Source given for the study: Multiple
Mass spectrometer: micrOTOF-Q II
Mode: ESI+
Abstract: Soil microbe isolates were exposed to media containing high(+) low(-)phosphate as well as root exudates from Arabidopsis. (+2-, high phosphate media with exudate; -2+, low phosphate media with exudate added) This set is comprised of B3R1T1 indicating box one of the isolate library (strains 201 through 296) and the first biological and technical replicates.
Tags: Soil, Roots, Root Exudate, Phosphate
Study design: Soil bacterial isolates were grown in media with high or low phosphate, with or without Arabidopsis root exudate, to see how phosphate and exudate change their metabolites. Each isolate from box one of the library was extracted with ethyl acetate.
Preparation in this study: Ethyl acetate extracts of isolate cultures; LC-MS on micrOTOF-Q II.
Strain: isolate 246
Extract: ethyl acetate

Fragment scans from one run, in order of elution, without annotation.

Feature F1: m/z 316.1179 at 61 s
123.0672	59
135.0774	41
154.0125	96
156.0093	65
163.1130	76
197.0789	175
215.0316	47
237.1088	49
258.9025	127
260.0574	999
261.0599	76
262.0526	189
288.1171	50
294.9215	54

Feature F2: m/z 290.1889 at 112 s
123.1069	385
128.0977	112
143.0882	581
145.0418	491
146.0462	74
156.0980	90
162.0760	126
165.1134	76
193.1402	199
202.1049	999
203.1135	161
225.9159	78
243.1481	195
284.1740	90

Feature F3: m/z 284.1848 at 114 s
143.0894	298
145.0425	400
162.0801	86
184.1280	140
193.1368	79
202.1050	999
203.1085	187
219.8914	73
223.1076	72
226.9140	73
228.1230	138
234.9538	107
243.1412	145
284.1833	92

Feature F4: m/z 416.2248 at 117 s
123.1053	90
124.1104	65
145.0440	92
159.0614	277
202.1038	413
215.1158	44
216.1187	999
217.1228	83
228.1183	47
242.1376	53
252.8718	41
284.1866	65
290.8993	40
416.2261	290

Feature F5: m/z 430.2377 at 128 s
123.1098	67
143.0918	54
159.0632	117
160.0630	48
166.1532	42
202.1069	39
216.1227	999
217.1262	139
224.8924	56
242.1375	83
285.1796	43
298.1969	63
306.8580	44
428.2281	76

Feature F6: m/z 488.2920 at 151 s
319.2395	15
337.2519	22
392.8359	13
410.8433	16
412.2830	55
413.2678	105
414.2704	37
428.8472	14
452.2614	18
460.2579	13
470.2842	69
471.2892	21
486.2492	32
488.2955	999

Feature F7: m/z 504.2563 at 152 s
288.8582	24
289.8776	22
290.8878	21
394.2158	22
422.2319	22
429.2704	23
442.2601	24
468.2365	35
468.7621	23
486.2509	186
487.2520	53
488.2729	25
490.1629	19
504.2610	999

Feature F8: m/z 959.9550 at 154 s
412.2770	180
487.2679	78
488.2921	760
489.2982	999
490.3004	395
496.7725	82
497.2659	94
504.2592	502
505.2598	142
510.2676	131
511.2833	69
520.2273	71
522.2629	87
848.5316	90

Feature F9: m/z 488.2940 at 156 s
202.0983	60
314.8556	75
362.8090	66
368.9003	64
392.8386	122
410.8488	127
413.2662	222
414.2680	74
428.8528	88
430.8502	63
446.8672	122
470.2885	152
471.2832	72
488.2977	999

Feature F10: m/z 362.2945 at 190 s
123.1108	116
202.1070	172
283.2600	878
284.2668	166
302.1964	446
303.1955	116
312.2529	178
317.1419	227
318.1436	137
335.1496	347
340.3214	999
341.3253	193
342.3271	120
353.1612	300

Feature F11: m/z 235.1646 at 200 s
123.0375	52
163.0723	40
179.1011	743
180.1024	101
235.1666	999

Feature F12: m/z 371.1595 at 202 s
142.1519	999
143.1547	158
155.0727	33
202.1754	183
203.1794	31
311.8906	39
315.1458	37

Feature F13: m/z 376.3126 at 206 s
123.1108	147
284.1920	52
302.1989	265
311.2935	990
312.2960	222
331.2173	80
350.3051	61
368.3481	999
369.3531	229
370.3654	117

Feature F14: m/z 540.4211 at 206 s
283.2611	395
284.2650	75
340.3201	999
341.3251	172
366.3339	75
540.4219	149

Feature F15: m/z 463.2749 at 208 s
301.1314	458
337.1177	326
340.3213	291
359.2351	361
366.3305	305
418.2133	284
419.1865	708
433.1934	277
459.3203	368
460.3284	999
461.3157	395

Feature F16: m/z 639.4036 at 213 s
331.2228	80
371.1542	36
639.4086	999

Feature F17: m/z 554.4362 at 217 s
283.2624	417
284.2614	43
291.8995	43
340.3199	999
341.3236	237
349.1740	45
355.0903	49
366.3329	45
551.3489	217
552.3557	91
554.4352	84

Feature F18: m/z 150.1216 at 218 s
118.0563	32
120.0723	41
134.0888	140
135.0974	712
136.0953	49
150.1227	999

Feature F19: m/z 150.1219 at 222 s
120.0740	77
134.0891	113
135.0980	598
136.1051	34
150.1221	999

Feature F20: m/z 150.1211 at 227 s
118.0569	32
120.0736	35
122.0877	63
134.0893	171
135.0980	592
136.1000	181
150.1222	999

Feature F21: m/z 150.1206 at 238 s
120.0717	66
134.0908	147
135.0972	661
136.0956	45
137.0970	28
150.1230	999

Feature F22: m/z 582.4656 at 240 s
161.1162	71
301.1323	71
302.1329	59
304.2607	999
305.2700	79
311.2976	276
312.2926	64
367.0349	65
368.3512	601
369.3473	170
394.3602	52
395.3607	67
457.1735	46
529.2113	72

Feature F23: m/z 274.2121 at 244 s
218.1543	31
242.1531	72
243.1508	50
244.1707	72
245.1692	32
246.1703	32
258.1850	999
259.1916	665
260.1941	126

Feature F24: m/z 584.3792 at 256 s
404.8364	13
474.8073	11
541.2794	10
577.8318	21
580.5263	10
581.3426	16
582.3414	10
582.4836	10
584.3827	999

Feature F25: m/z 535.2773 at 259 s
251.0419	36
307.1060	86
331.2102	33
363.1689	161
364.1728	32
419.2319	53
441.2157	135
496.2921	749
497.2780	999
498.2820	124

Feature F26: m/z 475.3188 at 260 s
250.0597	65
251.0447	683
252.0486	129
306.1243	183
307.1083	806
308.1126	182
362.1838	353
363.1702	999
364.1725	250
418.2453	49
419.2375	54
420.2396	33
475.3209	74

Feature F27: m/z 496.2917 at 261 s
385.1554	5
441.2122	66
442.2160	19
459.2223	5
496.2941	999

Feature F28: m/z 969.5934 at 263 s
441.2249	114
496.2872	191
497.2766	999
498.2822	263
519.2559	114
926.6573	47

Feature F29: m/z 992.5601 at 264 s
496.2873	215
497.2721	240
498.2952	70
519.2579	999
520.2595	526
521.2603	38

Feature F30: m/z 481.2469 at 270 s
479.2672	999

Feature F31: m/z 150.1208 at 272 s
120.0733	25
134.0880	152
135.0970	539
136.0999	55
150.1210	999

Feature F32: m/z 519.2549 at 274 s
315.2181	54
479.2703	596
480.2712	173
481.2762	44
497.4946	49
517.3580	68
517.4578	60
519.2565	999

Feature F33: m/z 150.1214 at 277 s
134.0886	189
135.0965	705
136.1018	68
150.1214	999

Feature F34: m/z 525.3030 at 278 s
150.1236	65
229.1538	110
230.1550	35
275.1192	132
276.1161	117
344.8386	40
481.2972	101
523.3959	37
525.3029	999

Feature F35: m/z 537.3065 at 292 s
243.1430	50
329.0873	327
329.2521	50
330.2465	92
347.0986	128
441.1977	132
442.1920	100
497.2798	118
535.2957	999
537.3131	548

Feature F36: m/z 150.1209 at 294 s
120.0725	26
134.0882	78
135.0979	768
136.1011	75
150.1235	999

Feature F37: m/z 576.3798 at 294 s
122.0847	5
308.8956	9
392.8659	5
526.1952	9
535.2891	9
537.3127	13
538.3290	7
553.3182	5
573.3965	8
574.0544	5
574.4637	6
576.3848	999

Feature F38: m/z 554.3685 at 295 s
309.2758	7
311.2922	11
551.3228	122
551.5906	9
552.3270	73
552.5389	16
554.3705	999

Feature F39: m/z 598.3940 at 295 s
226.9515	45
312.3003	83
340.3646	63
432.8121	53
554.3583	111
555.3498	71
555.4713	106
556.5059	81
561.4366	73
595.3702	76
595.5180	63
596.3177	162
596.6033	169
598.4010	999

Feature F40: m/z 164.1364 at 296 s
134.0920	168
135.0973	164
136.1093	43
148.1083	107
149.1161	177
164.1400	999

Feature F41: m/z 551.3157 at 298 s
189.0836	512
270.2794	423
311.2860	704
313.1753	487
413.2588	999
549.4081	884

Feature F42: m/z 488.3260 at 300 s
308.9070	311
312.8787	171
347.1777	250
361.1971	378
445.2720	305
447.2850	365
449.2895	621
451.3120	293
471.2802	256
484.3239	262
485.3837	999
486.5024	384
486.7656	177

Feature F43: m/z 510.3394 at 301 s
308.9039	81
439.3070	75
455.2748	46
467.3542	62
471.1557	79
483.3073	75
507.3021	163
508.3099	81
510.3452	999

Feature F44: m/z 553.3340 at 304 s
312.3040	83
313.1821	57
508.2940	67
509.3087	63
510.3976	85
511.3032	999
512.2996	381
513.3049	188
529.3157	83
550.4463	51
550.6401	197
551.3763	201
551.6289	95
553.3315	69

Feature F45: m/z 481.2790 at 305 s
243.1645	304
244.1565	169
284.1897	365
413.2967	161
437.2866	630
439.3074	999
440.3081	356
441.3082	925
442.3104	174
450.2567	130
456.2913	156
457.3061	143
461.3633	122
479.2520	209

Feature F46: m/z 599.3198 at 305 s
283.2521	10
311.2917	12
312.3227	15
328.1613	43
340.3562	12
419.8717	17
555.4460	14
565.3251	15
583.3242	17
596.3722	14
596.6025	20
597.5906	39
599.3273	999

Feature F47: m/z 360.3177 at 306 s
358.3671	999

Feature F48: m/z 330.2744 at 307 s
258.1870	181
314.2487	666
315.2577	999

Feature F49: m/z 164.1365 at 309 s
121.0753	39
134.0919	124
135.0992	184
136.1060	77
147.0840	30
148.1031	51
149.1151	216
150.1194	35
164.1404	999

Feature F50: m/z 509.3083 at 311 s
164.0210	55
337.0897	76
465.3096	371
466.3139	112
467.3262	121
468.2993	52
469.3454	78
472.2541	53
483.3116	50
506.3519	66
507.3530	114
509.3127	999

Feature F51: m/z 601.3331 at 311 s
328.1618	999
329.1674	247
505.2732	46
542.3262	34
561.4059	44
563.4208	38
597.3655	34
598.3809	64
598.8925	34
599.3240	192
599.5306	58

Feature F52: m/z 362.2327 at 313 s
158.9610	999
300.8654	677

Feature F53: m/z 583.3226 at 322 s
150.1315	30
312.8770	32
330.8932	21
497.2677	37
539.3167	22
580.5015	30
581.3605	43
583.3282	999

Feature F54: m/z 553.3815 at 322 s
283.2679	34
384.1882	39
489.3250	48
550.6256	184
551.3591	65
551.6251	105
553.3843	999

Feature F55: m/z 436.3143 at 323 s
300.8870	76
421.2858	50
433.3439	46
434.3434	53
436.3188	999

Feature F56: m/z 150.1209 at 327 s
120.0729	40
134.0895	96
135.0984	605
136.1009	47
150.1227	999

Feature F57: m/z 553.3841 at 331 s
441.2159	217
442.2160	63
497.2787	999
498.2827	294
499.2832	47
550.6287	147
551.6291	63

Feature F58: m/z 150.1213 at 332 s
120.0726	26
121.0774	21
134.0888	127
135.0982	671
136.1005	84
150.1234	999

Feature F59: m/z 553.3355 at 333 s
136.1061	36
311.2832	50
441.2149	121
442.2292	70
497.2804	999
498.2900	183
499.2842	86
550.6288	841
551.3604	69
551.6362	510

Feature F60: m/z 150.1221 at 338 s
120.0716	32
134.0900	111
135.0970	789
136.1002	102
150.1217	999

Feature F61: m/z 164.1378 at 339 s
134.0892	254
135.0987	113
148.1025	83
149.1146	360
164.1388	999

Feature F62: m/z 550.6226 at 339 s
298.3449	56
547.5115	11
550.6246	999

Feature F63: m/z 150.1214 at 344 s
120.0725	20
134.0890	182
135.0987	616
136.1012	72
150.1225	999

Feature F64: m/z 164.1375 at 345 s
134.0909	312
135.0971	278
136.0994	78
148.1053	43
149.1156	377
164.1383	999

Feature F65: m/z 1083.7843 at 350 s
263.1992	38
313.1800	928
314.1843	127
315.1802	47
553.3892	999
554.3912	337
555.3938	73

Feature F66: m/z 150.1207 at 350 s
120.0737	42
134.0895	106
135.0985	792
136.1026	81
150.1230	999

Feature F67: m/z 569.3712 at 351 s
158.9576	402
226.9482	999
283.2601	173
566.4016	195
567.3076	173
567.4775	201

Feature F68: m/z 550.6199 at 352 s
263.1985	40
313.1802	999
314.1838	49

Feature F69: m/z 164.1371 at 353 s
134.0909	103
135.0982	184
148.1079	134
149.1134	825
150.1169	59
162.1214	68
164.1395	999

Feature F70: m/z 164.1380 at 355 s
120.0744	52
134.0897	241
135.0974	244
136.1015	72
148.1045	47
149.1153	544
150.1196	75
164.1411	999

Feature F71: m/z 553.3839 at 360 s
298.3434	66
299.3427	33
312.1754	169
313.1781	289
314.1768	63
483.4176	31
550.6237	999
551.3946	42
551.6253	490
553.3908	102

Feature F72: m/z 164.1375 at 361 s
134.0883	141
135.0981	124
136.1081	24
149.1149	263
164.1393	999

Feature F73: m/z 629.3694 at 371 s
226.9486	20
380.8304	13
497.2944	11
587.4163	13
591.4529	18
626.6439	11
627.4393	23
629.3693	999

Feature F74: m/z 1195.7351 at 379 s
219.1711	125
259.1687	310
430.9144	69
608.4208	456
609.4254	192
675.9498	72
897.5801	122
899.5929	79
917.5588	148
919.5620	196
920.5951	104
921.5941	93
1193.7184	483
1195.7452	999

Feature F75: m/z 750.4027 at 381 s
161.1009	72
164.1396	999
165.1390	101
693.3553	92
694.3459	60
695.3488	75
709.3811	339
710.3795	208
711.3763	166
712.3814	75

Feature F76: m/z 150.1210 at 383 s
120.0724	36
134.0906	144
135.0977	709
136.0998	88
150.1231	999

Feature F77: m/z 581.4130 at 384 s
263.1995	44
291.2285	55
313.1799	999
314.1855	129
315.1771	51
340.1972	49
341.2103	859
342.2149	157
343.2043	49
581.4188	497

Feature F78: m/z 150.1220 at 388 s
120.0709	28
134.0899	112
135.0989	637
136.1004	95
150.1243	999

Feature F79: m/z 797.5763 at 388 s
550.7954	999

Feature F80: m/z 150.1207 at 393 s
120.0741	17
134.0891	86
135.0978	579
136.1009	74
150.1218	999

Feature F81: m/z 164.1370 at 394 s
134.0890	257
135.1003	230
136.1014	58
148.1035	74
149.1159	469
150.1181	146
164.1391	999

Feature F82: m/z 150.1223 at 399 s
120.0723	31
134.0906	140
135.0972	616
136.1001	72
150.1213	999

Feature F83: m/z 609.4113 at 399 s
158.9616	30
283.2612	39
369.1900	23
441.2340	37
442.2350	15
479.2519	29
480.2655	20
481.2481	17
506.1477	23
567.4263	19
609.4081	999

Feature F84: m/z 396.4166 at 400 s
130.1527	46
284.2953	58
340.3596	134
341.3489	53
393.2005	36
396.4156	999

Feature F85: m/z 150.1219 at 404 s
120.0717	34
121.0821	21
122.0883	23
134.0882	119
135.0981	631
136.1014	94
150.1233	999

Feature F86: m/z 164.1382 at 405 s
134.0883	172
135.0957	177
148.1056	33
149.1134	307
164.1384	999

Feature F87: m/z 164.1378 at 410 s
121.0803	31
134.0916	229
135.0971	248
136.1101	27
148.1087	64
149.1173	236
150.1131	27
164.1396	999

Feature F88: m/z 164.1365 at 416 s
132.0653	36
134.0897	192
135.0951	282
149.1143	591
150.1230	79
164.1386	999

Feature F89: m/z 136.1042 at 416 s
121.0798	398
122.0769	53
136.1060	999

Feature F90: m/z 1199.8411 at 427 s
537.3982	999
538.4006	305
539.3969	76
685.4382	398
686.4393	160
687.4406	36

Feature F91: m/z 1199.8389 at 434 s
537.3932	999
538.3958	323
539.3943	105
685.4341	488
686.4377	246
687.4374	49
